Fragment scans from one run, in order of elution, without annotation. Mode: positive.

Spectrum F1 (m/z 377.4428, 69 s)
# Product m/z,norm. int.
123.0674,1.000
124.0458,0.065
135.0438,0.042
145.0661,0.068
159.1004,0.073
171.0540,0.050
197.1071,0.041
201.1927,0.056
219.1359,0.091
251.1216,0.161
252.1440,0.054
357.9992,0.061
358.8463,0.054
361.0766,0.109

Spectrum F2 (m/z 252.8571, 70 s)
# Product m/z,norm. int.
117.0492,0.128
164.0583,0.341
178.0514,0.185
189.0775,0.179
193.0688,0.085
205.0790,0.148
206.0848,1.000
207.0204,0.182
207.9753,0.097
216.2387,0.081
223.0331,0.390
233.0482,0.453
234.0078,0.200
235.0190,0.248

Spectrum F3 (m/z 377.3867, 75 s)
# Product m/z,norm. int.
123.0359,1.000
124.0244,0.114
171.0876,0.102
195.0849,0.070
197.1372,0.069
201.0664,0.086
211.1056,0.070
219.1478,0.148
251.1638,0.383
253.1336,0.097
277.0278,0.060
359.0142,0.160
360.0924,0.083
361.2303,0.141

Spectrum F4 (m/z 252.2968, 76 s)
# Product m/z,norm. int.
116.1330,0.157
134.9605,0.084
163.0336,0.087
164.0983,0.229
178.0481,0.414
191.0486,0.102
206.0815,1.000
206.9877,0.097
209.0203,0.128
215.0456,0.141
232.1126,0.812
233.0596,0.436
234.0136,0.264
250.1900,0.114

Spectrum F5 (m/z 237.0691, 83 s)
# Product m/z,norm. int.
131.1194,0.141
165.0469,0.765
173.0501,0.547
177.0490,0.351
177.9435,0.030
189.1028,0.038
195.0419,1.000
201.9900,0.070
207.0437,0.638
208.1759,0.033
209.1457,0.033
217.0832,0.105
218.1033,0.071
219.0432,0.473

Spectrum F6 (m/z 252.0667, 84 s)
# Product m/z,norm. int.
116.1515,0.140
137.0064,0.067
160.0097,0.194
164.0361,0.323
173.0801,0.090
178.0848,0.265
191.0597,0.064
205.1082,0.146
206.0516,1.000
215.0826,0.065
224.0260,0.062
232.1014,0.588
233.0729,0.771
233.9921,0.160

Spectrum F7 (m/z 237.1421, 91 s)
# Product m/z,norm. int.
131.1014,0.204
132.1037,0.072
165.0587,0.765
173.0628,0.672
177.0234,0.360
189.1244,0.180
191.0275,0.067
195.0480,1.000
199.0265,0.081
202.0863,0.094
207.0569,0.532
217.0873,0.330
218.1207,0.107
219.0633,0.562

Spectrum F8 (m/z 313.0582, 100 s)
# Product m/z,norm. int.
121.0508,0.338
137.0329,0.393
211.0318,0.311
219.1976,0.463
235.0633,0.828
249.0634,0.355
257.2459,0.538
258.9861,0.650
267.0797,0.381
277.0454,1.000
280.9829,0.339
292.9973,0.485
294.1276,0.368
295.0512,0.676

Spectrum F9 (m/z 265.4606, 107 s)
# Product m/z,norm. int.
149.0806,0.150
161.0154,0.335
163.0177,0.245
174.9638,0.156
177.0191,0.268
187.0152,0.159
190.9869,0.150
201.0467,0.204
205.0530,0.151
219.0903,0.688
228.9520,0.157
246.1896,0.291
247.1366,1.000
248.0018,0.172

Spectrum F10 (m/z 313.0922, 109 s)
# Product m/z,norm. int.
109.1358,0.852
137.1292,0.411
197.0824,0.472
238.9893,0.381
240.9977,0.450
257.2504,0.619
264.9803,0.470
276.9882,0.520
287.9132,0.488
288.8768,0.399
292.0190,0.402
293.0291,0.752
293.9285,0.645
295.0652,1.000

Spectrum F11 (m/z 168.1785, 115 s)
# Product m/z,norm. int.
142.9859,0.160
143.8640,0.499
149.0844,1.000
150.0515,0.577

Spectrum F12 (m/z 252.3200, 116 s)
# Product m/z,norm. int.
116.1268,0.439
150.0130,0.159
164.0812,0.618
167.0466,0.123
178.0405,0.407
190.9786,0.198
206.0627,1.000
207.0295,0.161
209.0007,0.158
221.0493,0.174
223.1382,0.123
232.0464,0.569
233.0647,0.593
233.9408,0.152

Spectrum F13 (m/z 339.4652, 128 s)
# Product m/z,norm. int.
123.0671,0.142
254.9883,0.054
299.0135,0.033
307.1348,1.000
308.0997,0.186
314.9536,0.015
316.9591,0.103
317.2728,0.012
318.1146,0.020
320.0407,0.043
321.9395,0.308
322.9518,0.029
336.7535,0.012

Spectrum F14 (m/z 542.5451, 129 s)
# Product m/z,norm. int.
438.0466,0.075
438.9962,0.102
456.0164,0.358
456.9964,0.109
462.0776,0.138
463.0898,0.188
480.0562,0.134
481.0508,0.121
506.0268,0.133
507.0117,0.232
523.0685,0.075
524.0299,1.000
525.0261,0.722
526.0085,0.199

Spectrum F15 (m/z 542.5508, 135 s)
# Product m/z,norm. int.
439.0502,0.123
456.0323,0.324
456.9930,0.088
462.0137,0.132
463.0937,0.155
464.1178,0.065
480.0458,0.086
481.0745,0.102
506.0370,0.106
507.0371,0.179
522.9962,0.085
524.0427,1.000
525.0289,0.717
526.0350,0.160

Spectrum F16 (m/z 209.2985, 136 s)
# Product m/z,norm. int.
121.1103,0.103
135.0642,0.307
145.0925,0.086
147.0379,0.024
148.9904,0.183
151.0531,0.036
163.0461,0.524
165.0826,0.164
167.0568,0.056
173.1702,0.032
179.0180,0.023
181.0770,0.278
189.0983,0.028
191.0408,1.000

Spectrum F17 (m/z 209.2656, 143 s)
# Product m/z,norm. int.
121.0466,0.067
135.0940,0.341
144.9942,0.084
149.0473,0.097
151.0824,0.025
163.0518,0.486
165.0554,0.128
167.1111,0.040
172.9819,0.031
181.0609,0.344
182.0578,0.026
188.9616,0.067
190.1915,0.035
191.0340,1.000

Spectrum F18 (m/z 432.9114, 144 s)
# Product m/z,norm. int.
353.0574,0.067
354.1130,0.025
371.0591,0.049
372.2100,0.021
374.1264,0.020
379.1091,0.028
395.1413,0.025
397.0535,0.115
398.0488,0.035
413.0385,0.066
414.0515,1.000
415.0660,0.974
416.0743,0.212
416.9367,0.019

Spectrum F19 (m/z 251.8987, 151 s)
# Product m/z,norm. int.
114.0600,0.165
164.1055,0.298
174.0173,0.137
178.0400,0.208
204.0492,0.146
206.1054,1.000
207.0004,0.173
214.9934,0.108
221.0315,0.127
223.0669,0.806
224.0708,0.247
232.0969,0.546
233.0505,0.867
234.0723,0.258

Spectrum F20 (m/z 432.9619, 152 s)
# Product m/z,norm. int.
354.0646,0.037
364.3664,0.041
367.0767,0.050
370.0388,0.058
371.1445,0.084
395.9978,0.045
397.0511,0.135
403.1018,0.077
413.0455,0.156
413.2940,0.049
414.0658,1.000
415.0771,0.853
416.0648,0.216
417.0941,0.055

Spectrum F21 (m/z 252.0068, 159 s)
# Product m/z,norm. int.
116.0119,0.067
159.9892,0.065
164.0535,0.179
175.1114,0.107
178.0680,0.199
187.1101,0.089
205.1644,0.068
206.0820,1.000
206.9299,0.110
215.1106,0.062
223.0910,0.126
232.0534,0.525
233.0996,0.622
234.0888,0.097

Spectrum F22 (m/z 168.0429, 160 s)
# Product m/z,norm. int.
114.0486,0.704
138.9265,0.742
149.0166,0.573
149.9583,1.000
151.1710,0.801

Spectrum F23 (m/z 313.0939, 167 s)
# Product m/z,norm. int.
172.2005,0.174
173.0670,0.145
179.0690,0.186
217.1063,0.140
232.9568,0.224
235.1370,0.225
239.1664,0.152
258.9461,0.176
267.2007,0.166
277.0275,0.460
277.9872,0.183
293.0464,0.562
295.0653,1.000
295.9934,0.241

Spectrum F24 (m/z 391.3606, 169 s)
# Product m/z,norm. int.
123.0606,1.000
124.0917,0.198
149.0026,0.333
247.0342,0.176
251.1430,0.192
265.0919,0.446
266.0635,0.190
269.1116,0.318
296.0008,0.224
326.0957,0.253
355.0016,0.209
372.0249,0.337
372.2505,0.205
373.0106,0.361

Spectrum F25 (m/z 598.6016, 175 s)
# Product m/z,norm. int.
345.0879,0.027
356.0519,0.017
358.1078,0.263
359.1073,0.082
567.2048,0.017
568.2310,1.000
569.1956,0.274
570.1823,0.045
581.2726,0.015

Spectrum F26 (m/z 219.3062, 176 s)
# Product m/z,norm. int.
105.0749,0.100
109.1040,0.195
119.0870,0.146
121.1232,0.081
123.0950,0.173
145.1099,0.381
149.1132,0.133
159.1156,0.298
161.1322,0.440
163.1340,0.256
173.0908,0.123
175.1504,0.214
191.1624,0.091
201.1265,1.000

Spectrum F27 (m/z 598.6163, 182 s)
# Product m/z,norm. int.
358.0956,0.423
359.1192,0.057
509.0762,0.025
514.1954,0.041
532.2212,0.219
533.1675,0.078
544.1853,0.041
550.2581,0.147
551.2120,0.057
562.2366,0.048
563.2234,0.057
568.2273,1.000
569.2134,0.302
570.2391,0.077

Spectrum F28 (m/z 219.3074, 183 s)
# Product m/z,norm. int.
109.1428,0.204
119.0805,0.105
123.1047,0.145
131.0660,0.106
145.1237,0.233
147.0738,0.079
149.1381,0.114
159.0967,0.284
161.0997,0.352
163.1143,0.235
173.1144,0.138
175.1194,0.205
191.1678,0.182
201.1331,1.000

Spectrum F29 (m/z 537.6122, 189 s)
# Product m/z,norm. int.
471.1634,0.721
472.1579,0.281
473.1582,0.088
488.1335,0.058
489.1388,0.256
490.1360,0.130
491.0975,0.065
501.1309,0.066
502.1538,0.085
506.1143,0.062
518.1615,0.150
519.1139,1.000
520.1328,0.899
521.1215,0.309

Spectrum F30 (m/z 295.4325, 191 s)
# Product m/z,norm. int.
189.0117,0.177
195.0218,0.130
206.0641,0.144
213.1040,0.161
217.1720,0.151
231.0650,0.181
235.2201,0.131
248.0856,0.110
250.0514,0.166
260.1899,0.112
261.9749,0.223
275.9294,1.000
277.0446,0.645
278.0297,0.351

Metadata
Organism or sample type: Fungi
MS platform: amaZon X
Preparation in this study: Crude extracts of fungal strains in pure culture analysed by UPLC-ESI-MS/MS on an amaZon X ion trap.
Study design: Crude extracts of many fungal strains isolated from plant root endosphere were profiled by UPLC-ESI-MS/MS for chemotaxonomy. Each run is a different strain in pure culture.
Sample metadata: material: crude extract of pure fungal culture; method: UPLC-ESI-MS/MS, amaZon X; setting: root endosphere isolate
Dataset: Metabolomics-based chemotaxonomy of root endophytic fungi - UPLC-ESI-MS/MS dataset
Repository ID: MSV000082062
